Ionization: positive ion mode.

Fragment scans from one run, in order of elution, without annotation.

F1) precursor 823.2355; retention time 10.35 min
117.0919 | 14
292.7166 | 6
318.2214 | 6
563.3783 | 6
725.5174 | 8
740.5206 | 6
740.5820 | 6
769.1788 | 6
803.5412 | 8
803.8665 | 7
804.2123 | 13
804.5552 | 8
818.8902 | 14
819.2137 | 12
819.5474 | 18
820.0623 | 5
820.2441 | 8
820.5927 | 7
821.0817 | 6
821.2362 | 10
821.5697 | 14
823.2249 | 100

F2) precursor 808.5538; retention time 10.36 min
157.1204 | 6
364.2417 | 6
613.9544 | 5
725.5025 | 8
726.1699 | 5
743.8364 | 5
750.8406 | 6
755.1761 | 7
788.8855 | 7
789.1992 | 6
789.5066 | 7
789.5469 | 12
789.8771 | 6
801.5379 | 5
804.2156 | 43
804.5428 | 41
804.8745 | 14
805.2170 | 15
805.5746 | 19
806.0677 | 9
806.5667 | 24
808.5547 | 100

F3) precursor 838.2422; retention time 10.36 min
173.0790 | 13
253.8516 | 9
447.2930 | 7
490.3221 | 12
584.3997 | 10
653.8682 | 8
725.8108 | 8
738.8175 | 7
759.4976 | 12
779.1891 | 9
818.2332 | 9
818.5449 | 10
832.6555 | 9
834.5768 | 14
835.4393 | 10
835.6002 | 29
836.0988 | 13
836.2131 | 13
836.2500 | 10
836.5484 | 12
836.5984 | 18
838.2367 | 100

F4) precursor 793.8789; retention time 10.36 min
267.1820 | 11
516.8313 | 10
574.3903 | 10
637.4138 | 10
740.1659 | 29
740.5004 | 41
740.8354 | 17
741.1972 | 10
754.9446 | 10
774.1894 | 27
774.5209 | 32
774.8563 | 31
789.1905 | 17
789.5355 | 52
789.8712 | 99
790.2084 | 100
790.5392 | 31
790.7377 | 11
790.8835 | 22
791.0312 | 13
791.5196 | 11
793.8713 | 84

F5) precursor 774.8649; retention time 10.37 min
110.0744 | 2
175.1326 | 2
247.8265 | 2
325.2138 | 2
482.3260 | 2
547.3591 | 1
725.4926 | 2
725.8226 | 1
725.8574 | 1
749.8307 | 2
767.5124 | 2
770.8531 | 2
770.9672 | 2
771.5319 | 2
771.8871 | 2
772.1864 | 2
772.5458 | 5
772.8767 | 7
773.0151 | 2
773.1202 | 2
773.2123 | 9
774.8596 | 100

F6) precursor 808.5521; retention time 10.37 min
99.0809 | 6
277.1849 | 9
386.2500 | 6
438.2883 | 9
641.5043 | 6
679.4767 | 6
726.1720 | 8
754.8480 | 6
755.8544 | 9
759.5254 | 8
759.8539 | 7
788.8625 | 14
804.2129 | 27
804.5417 | 28
804.8800 | 33
805.2162 | 14
805.5728 | 17
806.0461 | 8
806.2268 | 6
806.5599 | 17
806.9024 | 11
808.5500 | 100

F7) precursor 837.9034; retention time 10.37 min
173.0764 | 16
282.2898 | 8
344.9041 | 10
434.3329 | 10
439.2918 | 9
640.4180 | 11
684.8224 | 8
693.9708 | 8
759.9528 | 11
789.2101 | 14
818.8567 | 10
833.5585 | 19
833.6014 | 12
834.0825 | 13
834.5859 | 17
835.0891 | 10
835.5525 | 15
835.5915 | 26
835.9019 | 10
836.0739 | 11
836.2515 | 34
837.8972 | 100

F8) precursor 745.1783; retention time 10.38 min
87.0430 | 3
175.1306 | 3
215.1471 | 4
271.1489 | 3
445.2709 | 4
447.2926 | 3
703.7170 | 3
725.4998 | 6
725.8306 | 15
726.1658 | 11
726.8241 | 3
741.1703 | 16
741.5093 | 22
741.5696 | 3
741.8398 | 12
742.5180 | 6
742.8348 | 4
742.9846 | 5
743.1808 | 5
743.2415 | 3
743.5092 | 5
745.1766 | 100

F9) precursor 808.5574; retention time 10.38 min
99.0793 | 7
214.9886 | 5
215.1462 | 5
380.2153 | 5
576.8712 | 5
671.1723 | 5
753.8395 | 6
755.1749 | 7
759.5082 | 6
759.8563 | 14
760.1985 | 20
779.1252 | 5
788.8663 | 9
791.8270 | 5
804.2216 | 33
804.5438 | 47
804.8796 | 18
805.2283 | 10
805.9288 | 5
806.0901 | 7
806.5723 | 24
808.5513 | 100

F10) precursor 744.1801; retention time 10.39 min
117.0869 | 3
273.1845 | 4
525.3513 | 4
679.4545 | 3
703.4705 | 4
703.7056 | 3
725.4959 | 8
725.8326 | 8
726.0529 | 3
726.1552 | 6
739.9833 | 3
740.1685 | 24
740.2969 | 3
740.5082 | 100
740.8386 | 80
740.9316 | 4
741.1743 | 30
741.2448 | 3
741.5128 | 17
741.8299 | 4
742.5081 | 4
744.1704 | 34

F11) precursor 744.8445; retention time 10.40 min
108.0845 | 2
156.0966 | 2
157.1214 | 3
224.1653 | 2
383.2618 | 2
527.3473 | 2
621.4122 | 5
724.8242 | 2
725.4923 | 11
725.8369 | 4
726.1693 | 5
726.4969 | 4
735.4896 | 2
740.5079 | 6
740.8407 | 27
741.1740 | 26
741.5151 | 11
742.5229 | 3
742.8479 | 5
743.1882 | 3
743.2572 | 3
744.8427 | 100

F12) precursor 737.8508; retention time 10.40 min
247.8421 | 21
267.1786 | 33
301.1951 | 27
305.8720 | 22
313.1945 | 31
371.2431 | 31
380.2424 | 23
387.2143 | 25
389.2487 | 25
437.2747 | 41
467.3036 | 25
468.3060 | 23
496.3346 | 24
505.3341 | 41
555.3764 | 27
680.4749 | 23
734.0247 | 45
734.8271 | 68
735.1588 | 100
735.4902 | 28
735.8334 | 57
736.1684 | 32

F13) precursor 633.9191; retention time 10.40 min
157.1029 | 17
179.1200 | 19
186.1259 | 21
189.1114 | 21
217.0876 | 24
239.1369 | 14
271.1129 | 14
293.1924 | 16
365.2304 | 14
443.0863 | 14
518.8436 | 14
590.7129 | 14
622.4085 | 16
630.4520 | 53
630.6736 | 24
630.9564 | 100
631.0327 | 14
631.4479 | 49
631.5444 | 16
631.9583 | 28
632.3484 | 14
633.9277 | 100

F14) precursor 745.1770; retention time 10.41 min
186.1194 | 3
267.1773 | 4
496.8286 | 3
525.3518 | 2
563.3633 | 2
679.4596 | 3
725.5032 | 12
725.8333 | 8
726.1602 | 3
726.4914 | 3
727.1791 | 3
740.8306 | 2
741.1796 | 4
741.5098 | 7
741.8352 | 4
742.1865 | 2
742.5195 | 7
743.1866 | 7
743.2578 | 4
743.5233 | 6
743.6285 | 3
745.1764 | 100

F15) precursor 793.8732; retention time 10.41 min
209.0969 | 5
286.8576 | 11
535.3732 | 6
726.1566 | 8
735.4935 | 6
740.5180 | 7
751.5547 | 6
769.1867 | 5
772.5684 | 5
774.1923 | 13
774.5287 | 18
774.8495 | 6
789.2051 | 6
789.4505 | 5
789.5450 | 25
789.8730 | 49
790.2051 | 23
790.5486 | 19
790.8527 | 14
791.5596 | 6
792.2331 | 7
793.8716 | 100

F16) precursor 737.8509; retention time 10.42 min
175.1317 | 17
215.1450 | 17
233.1770 | 28
244.1656 | 26
267.1772 | 38
389.2683 | 20
408.2463 | 17
438.2889 | 19
445.2729 | 19
496.3232 | 20
496.8340 | 18
524.3455 | 32
524.8489 | 17
603.4129 | 15
640.4063 | 17
679.4463 | 15
718.2218 | 16
734.8257 | 58
735.1559 | 100
735.5048 | 48
735.8328 | 27
736.1506 | 31

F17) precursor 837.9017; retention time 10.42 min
81.0318 | 5
173.0818 | 8
233.1700 | 4
291.8883 | 3
391.0321 | 4
723.4819 | 3
727.3555 | 3
736.8420 | 3
740.8388 | 4
778.8862 | 3
789.2070 | 4
794.5303 | 3
823.3154 | 3
834.0829 | 5
834.5873 | 8
835.0634 | 5
835.5966 | 5
835.9108 | 7
836.1107 | 6
836.2509 | 5
837.9030 | 100

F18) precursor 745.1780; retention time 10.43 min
115.0754 | 2
117.0936 | 4
186.1219 | 2
215.1434 | 2
233.1775 | 2
273.1834 | 2
344.9060 | 2
363.9131 | 2
409.7662 | 2
467.8041 | 2
563.3777 | 2
725.4977 | 6
725.8268 | 3
726.1684 | 4
741.1779 | 6
741.5067 | 4
741.8460 | 3
742.5130 | 3
743.1822 | 4
743.2888 | 2
743.5238 | 9
745.1771 | 100

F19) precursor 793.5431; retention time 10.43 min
454.2870 | 7
671.0401 | 7
723.5141 | 8
747.1362 | 7
758.5056 | 7
761.5176 | 7
774.1904 | 23
774.5205 | 15
774.8648 | 9
775.5335 | 7
788.8542 | 9
789.2051 | 44
789.5363 | 100
789.8751 | 70
790.1521 | 10
790.2096 | 58
790.5417 | 30
790.8837 | 9
791.5356 | 18
791.8978 | 10
792.0356 | 8
793.5411 | 45

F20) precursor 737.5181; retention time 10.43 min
117.0904 | 40
175.1353 | 29
186.1194 | 49
267.1773 | 46
273.1837 | 28
305.8709 | 28
306.2024 | 29
433.2687 | 24
438.2902 | 42
467.3022 | 41
496.8311 | 26
524.3483 | 32
554.3638 | 31
583.3802 | 28
612.4109 | 36
670.4571 | 24
734.0242 | 41
734.8354 | 34
735.0967 | 25
735.1584 | 100
735.4888 | 69
735.8202 | 56

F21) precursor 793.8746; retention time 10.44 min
267.8393 | 5
277.1786 | 4
397.9354 | 4
497.3203 | 4
740.1688 | 7
740.5041 | 8
740.8341 | 6
773.9609 | 5
774.1903 | 11
774.5261 | 7
774.8726 | 12
775.2037 | 4
789.5361 | 12
789.8734 | 55
790.2056 | 23
790.5438 | 14
790.7840 | 5
790.8820 | 10
791.0714 | 5
791.8816 | 9
792.2110 | 8
793.8737 | 100

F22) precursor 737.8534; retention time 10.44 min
81.0315 | 35
186.1278 | 42
206.1389 | 44
247.8306 | 40
267.1787 | 49
307.7003 | 52
431.2765 | 44
467.3120 | 79
496.3297 | 61
503.3191 | 36
505.3369 | 51
524.3502 | 42
525.3469 | 48
525.8451 | 42
545.3683 | 37
641.9332 | 36
734.0372 | 55
734.5233 | 53
734.8242 | 94
735.1627 | 100
735.4928 | 69
736.2367 | 36

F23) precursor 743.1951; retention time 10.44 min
115.0761 | 4
117.0928 | 7
447.3054 | 5
448.2912 | 4
487.3205 | 4
496.3255 | 5
704.3241 | 4
725.4852 | 8
725.8339 | 4
726.1868 | 6
739.2690 | 4
739.5121 | 11
739.7474 | 5
739.8549 | 5
740.1731 | 74
740.2429 | 6
740.3126 | 5
740.5040 | 100
740.8453 | 73
741.0387 | 4
741.1743 | 33
741.4961 | 8

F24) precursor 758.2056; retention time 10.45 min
99.0789 | 52
115.0753 | 26
117.0873 | 27
402.2586 | 36
445.2842 | 29
447.2928 | 26
460.2987 | 23
485.3637 | 24
525.3553 | 43
634.4279 | 23
679.4534 | 38
754.5024 | 100
754.8467 | 96
754.9993 | 28
755.1788 | 39
755.5132 | 87
755.8507 | 35
756.1909 | 60
756.4417 | 33
756.5336 | 40
758.1997 | 33

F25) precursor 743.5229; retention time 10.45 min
99.0776 | 6
157.1199 | 9
175.1340 | 6
389.2549 | 5
496.3253 | 6
505.3656 | 6
554.3762 | 7
641.4341 | 5
721.5034 | 6
725.4973 | 15
725.8378 | 9
737.4965 | 6
739.5255 | 7
739.8301 | 7
740.1724 | 65
740.2316 | 14
740.5062 | 100
740.8382 | 76
741.1766 | 25
741.5029 | 15
741.8369 | 9
743.5170 | 10

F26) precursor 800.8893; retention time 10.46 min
157.1198 | 34
163.9733 | 19
655.5284 | 22
744.8545 | 66
745.1730 | 100
745.5170 | 80
745.8329 | 24
746.1853 | 30
759.8511 | 30
760.1997 | 24
774.1973 | 33
774.5215 | 43
774.8877 | 38
796.5624 | 29
797.1498 | 20
797.3006 | 20
797.5632 | 58
797.8666 | 24
798.1986 | 27
798.5364 | 90
799.0556 | 20
799.2095 | 58

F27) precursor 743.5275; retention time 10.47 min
305.8729 | 8
363.9185 | 5
409.2713 | 9
496.3266 | 7
561.3741 | 5
720.4974 | 5
725.4937 | 10
726.1669 | 9
726.4931 | 6
737.5027 | 9
737.8505 | 5
739.5061 | 6
740.0366 | 9
740.1696 | 76
740.5020 | 100
740.7402 | 6
740.8425 | 65
741.1679 | 32
741.5141 | 13
743.5311 | 13

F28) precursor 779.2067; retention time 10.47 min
123.0388 | 8
273.1868 | 11
547.3648 | 9
679.4568 | 7
691.4650 | 8
725.4915 | 28
726.1572 | 16
726.4916 | 14
735.8362 | 7
759.5171 | 25
759.8491 | 19
760.5268 | 10
774.5190 | 7
774.8660 | 28
775.1962 | 100
775.5364 | 78
775.8780 | 21
776.1878 | 8
776.5274 | 9
777.2119 | 11
777.5464 | 21
779.1989 | 93

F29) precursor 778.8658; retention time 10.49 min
647.4340 | 6
717.3766 | 6
725.4901 | 13
725.8191 | 8
726.1679 | 17
737.4915 | 7
759.5166 | 10
759.8478 | 7
760.5197 | 9
764.9921 | 6
774.1954 | 10
774.5287 | 28
774.8643 | 100
775.2006 | 88
775.5321 | 54
775.8703 | 10
776.0474 | 6
776.2050 | 7
776.5445 | 14
777.0142 | 7
777.2084 | 6
778.8680 | 38
